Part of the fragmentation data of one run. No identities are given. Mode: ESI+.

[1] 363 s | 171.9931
(97.0082 100.00)
(71.9301 30.13)
(125.9615 23.12)
(148.9773 18.86)
(120.0241 14.83)
(148.0188 14.44)
(78.9978 13.27)
(72.9379 13.17)
(107.9508 10.80)
(90.9483 7.27)
(72.0452 7.23)
(55.0547 7.18)
(89.9405 7.04)
(68.9529 6.87)

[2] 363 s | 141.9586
(97.0082 100.00)
(120.0240 33.72)
(78.9978 18.98)
(60.9873 7.12)
(98.0608 3.48)
(56.9653 2.55)
(55.0547 2.51)
(67.0546 1.81)
(70.0657 1.67)
(95.0862 1.41)

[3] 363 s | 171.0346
(97.0082 100.00)
(71.9301 17.05)
(93.0580 16.43)
(120.0241 13.59)
(78.9978 13.13)
(125.9613 10.21)
(72.9379 9.06)
(148.0186 8.12)
(148.9771 7.59)
(55.0551 6.76)
(72.0452 6.51)
(60.9874 4.79)
(68.9529 4.76)
(92.0500 3.91)

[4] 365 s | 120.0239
(97.0082 100.00)
(120.0240 22.97)
(78.9976 16.72)
(91.0551 15.98)
(60.9870 10.06)
(92.0500 4.34)
(65.0390 3.09)
(58.0658 1.78)

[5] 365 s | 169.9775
(97.0082 100.00)
(93.0580 64.94)
(92.0501 15.53)
(78.9978 15.38)
(120.0239 15.34)
(55.9353 14.05)
(65.0395 9.31)
(148.0190 8.89)
(81.0706 7.32)
(146.9614 7.32)
(67.0546 4.70)
(128.9510 4.11)
(79.0545 4.03)
(60.9870 3.98)

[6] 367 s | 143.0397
(97.0082 100.00)
(120.0240 26.39)
(78.9978 18.30)
(60.9873 7.58)
(56.9656 6.98)
(98.0606 5.44)
(70.0659 3.51)
(69.0343 1.70)
(55.0551 1.61)

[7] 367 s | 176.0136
(97.0082 100.00)
(125.0029 47.71)
(78.9978 13.00)
(106.9923 4.50)
(60.9870 2.90)
(120.0237 2.75)
(176.0138 2.04)
(65.0389 1.98)
(149.0237 1.97)
(55.9349 1.77)
(148.0187 1.65)

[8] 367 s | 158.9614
(97.0081 100.00)
(125.0028 38.38)
(78.9978 14.71)
(55.9348 5.93)
(71.0494 4.38)
(67.0548 4.19)
(72.9375 3.98)
(95.0861 3.59)
(120.0241 2.00)
(60.9870 1.76)
(90.9479 1.76)
(106.9926 1.51)
(55.0548 1.35)
(57.0704 1.32)

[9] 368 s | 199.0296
(97.0082 100.00)
(125.0028 52.29)
(78.9977 16.63)
(55.9352 11.28)
(69.0706 9.84)
(72.9379 8.36)
(106.9925 4.70)
(146.9612 4.38)
(71.9301 3.48)
(55.0547 3.26)
(60.9873 3.20)
(90.9483 3.20)
(120.0242 2.62)
(176.0132 2.16)

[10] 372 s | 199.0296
(97.0082 100.00)
(55.9353 33.15)
(125.0029 30.59)
(72.9379 24.02)
(78.9978 15.77)
(90.9484 10.31)
(146.9616 9.96)
(69.0706 8.98)
(71.9301 8.26)
(125.9613 4.87)
(55.0551 3.74)
(153.9557 3.66)
(128.9507 3.23)
(108.9587 3.08)

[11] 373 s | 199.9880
(97.0082 100.00)
(125.0029 50.68)
(55.9353 33.79)
(72.9379 22.97)
(78.9977 17.22)
(69.0707 15.49)
(146.9614 12.77)
(90.9484 9.45)
(71.9301 6.62)
(153.9562 6.23)
(55.0551 5.85)
(106.9922 5.23)
(125.9615 5.05)
(128.9511 4.13)

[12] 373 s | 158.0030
(97.0082 100.00)
(125.0029 23.72)
(78.9978 12.32)
(56.9657 5.29)
(55.0547 3.22)
(60.9869 3.20)
(71.0494 2.62)
(120.0238 2.38)
(106.9923 1.28)
(91.0545 1.25)
(55.9350 1.17)
(72.9375 1.14)
(95.0495 1.11)
(58.0657 1.10)

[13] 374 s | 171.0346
(97.0082 100.00)
(68.9529 63.92)
(93.0580 19.95)
(71.9301 18.48)
(78.9978 17.48)
(125.9615 11.42)
(120.0240 11.22)
(72.9379 10.04)
(148.0189 9.36)
(60.9873 9.34)
(148.9773 9.14)
(55.0547 6.70)
(72.0453 6.34)
(90.9484 4.89)

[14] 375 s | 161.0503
(138.0343 100.00)
(97.0082 58.94)
(139.0298 12.26)
(78.9972 11.29)
(60.9870 9.30)
(91.0546 5.46)
(120.0240 4.43)
(105.0702 4.37)
(161.0500 3.96)
(117.0699 3.43)
(72.0814 3.12)
(128.0624 2.90)
(84.9604 2.14)
(56.9653 1.85)

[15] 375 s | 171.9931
(97.0082 100.00)
(71.9301 31.42)
(68.9529 27.39)
(125.9614 24.05)
(148.9771 17.19)
(72.9379 15.94)
(120.0241 14.01)
(78.9978 12.79)
(148.0188 12.67)
(107.9508 9.69)
(89.9405 9.27)
(72.0452 7.19)
(60.9873 6.23)
(90.9483 6.16)

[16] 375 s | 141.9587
(97.0082 100.00)
(120.0239 29.25)
(78.9977 16.67)
(60.9873 5.60)
(98.0606 3.25)
(56.9652 1.94)
(55.0547 1.79)
(95.0857 1.69)
(67.0546 1.46)
(70.0656 1.34)
(81.0703 1.28)

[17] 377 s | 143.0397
(97.0083 100.00)
(120.0241 28.08)
(78.9978 17.74)
(60.9874 6.74)
(98.0607 6.23)
(70.0660 3.31)
(56.9657 3.14)
(55.0551 2.13)
(69.0343 1.70)
(143.0406 1.16)

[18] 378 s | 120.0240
(97.0083 100.00)
(78.9978 16.13)
(91.0552 15.69)
(120.0242 15.22)
(60.9870 8.54)
(65.0392 4.82)
(58.0657 2.91)
(60.0452 2.40)
(93.0449 2.06)
(84.0813 1.88)
(92.0578 1.79)
(54.9198 1.75)
(63.8880 1.63)

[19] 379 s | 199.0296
(97.0082 100.00)
(125.0029 47.31)
(78.9978 17.32)
(55.9353 13.11)
(69.0707 11.17)
(72.9379 9.45)
(106.9922 5.41)
(60.9873 4.54)
(146.9615 4.32)
(90.9482 4.20)
(55.0551 3.76)
(71.9300 3.05)
(153.9560 2.28)
(120.0237 2.26)

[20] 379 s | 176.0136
(97.0082 100.00)
(125.0028 42.50)
(78.9977 12.50)
(60.9873 3.75)
(120.0237 2.80)
(106.9922 2.50)
(149.0237 2.46)
(65.0389 2.18)
(148.0187 1.89)

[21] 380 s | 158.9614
(97.0082 100.00)
(125.0028 31.40)
(78.9978 14.16)
(72.9374 5.58)
(60.9868 5.55)
(55.9348 5.11)
(67.0545 4.09)
(71.0495 3.99)
(95.0859 2.09)
(148.0186 1.44)
(106.9921 1.42)
(90.9482 1.31)
(56.9651 1.18)
(81.0701 1.14)

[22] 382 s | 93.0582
(91.0545 100.00)
(53.0392 44.26)
(70.3784 27.03)
(91.2713 24.16)
(69.6998 22.02)
(70.4898 21.72)
(66.7751 21.59)
(55.3455 19.27)

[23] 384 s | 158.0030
(97.0083 100.00)
(125.0030 28.93)
(78.9979 13.11)
(56.9657 5.14)
(55.0547 2.99)
(120.0239 2.80)
(60.9870 2.79)
(55.9349 2.36)
(106.9922 2.29)
(72.9377 1.05)

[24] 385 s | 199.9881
(97.0083 100.00)
(125.0031 60.89)
(55.9353 34.50)
(72.9380 19.75)
(69.0708 18.07)
(78.9979 15.98)
(146.9616 14.40)
(90.9486 9.47)
(153.9560 7.59)
(55.0552 6.41)
(71.9302 5.93)
(106.9926 5.72)
(125.9616 5.13)
(128.9512 4.78)

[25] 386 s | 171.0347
(97.0083 100.00)
(120.0242 16.99)
(93.0580 15.88)
(71.9302 14.72)
(78.9979 13.24)
(148.0188 11.41)
(125.9614 10.16)
(72.9380 7.78)
(148.9772 5.97)
(55.0551 4.97)
(60.9873 4.88)
(72.0453 4.30)
(92.0504 4.20)
(68.9529 3.96)

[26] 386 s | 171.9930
(97.0083 100.00)
(71.9301 28.96)
(125.9614 22.39)
(148.9772 21.64)
(72.9380 15.64)
(120.0240 15.22)
(78.9978 13.46)
(68.9529 13.20)
(148.0188 12.79)
(107.9510 11.33)
(89.9408 8.09)
(72.0452 7.38)
(90.9484 6.23)
(55.0551 5.80)

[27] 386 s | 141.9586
(97.0083 100.00)
(120.0241 41.21)
(78.9978 15.09)
(60.9874 6.30)
(88.0238 6.09)
(56.9657 4.94)
(98.0606 4.86)
(79.0186 2.65)
(55.0547 2.33)
(70.0655 1.78)
(97.0288 1.49)
(81.0703 1.40)
(67.0548 1.37)
(95.0863 1.33)

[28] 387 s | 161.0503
(138.0345 100.00)
(97.0082 55.66)
(139.0293 14.20)
(78.9973 11.61)
(105.0702 8.63)
(91.0547 4.52)
(60.9870 4.14)
(72.0814 3.81)
(84.9603 3.05)
(114.9713 2.98)
(120.0239 2.46)
(72.9375 2.37)
(70.0657 2.16)
(114.9950 2.14)

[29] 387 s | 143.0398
(97.0082 100.00)
(120.0240 28.59)
(78.9978 18.37)
(56.9657 14.94)
(98.0606 7.48)
(60.9873 7.21)
(88.0238 3.32)
(70.0659 3.06)
(55.0547 2.11)
(69.0343 1.53)
(79.0185 1.39)

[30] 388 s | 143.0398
(97.0083 100.00)
(120.0241 21.53)
(78.9978 16.10)
(60.9873 7.07)
(98.0607 6.48)
(56.9657 5.36)
(70.0660 3.35)
(55.0547 2.40)
(69.0344 2.11)
(62.9294 1.15)

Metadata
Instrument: Thermo-Fisher Q-Orbitrap MS/MS
Preparation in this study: UHPLC-Q-Exactive Orbitrap MS/MS of Chinese medicine extracts.
Title: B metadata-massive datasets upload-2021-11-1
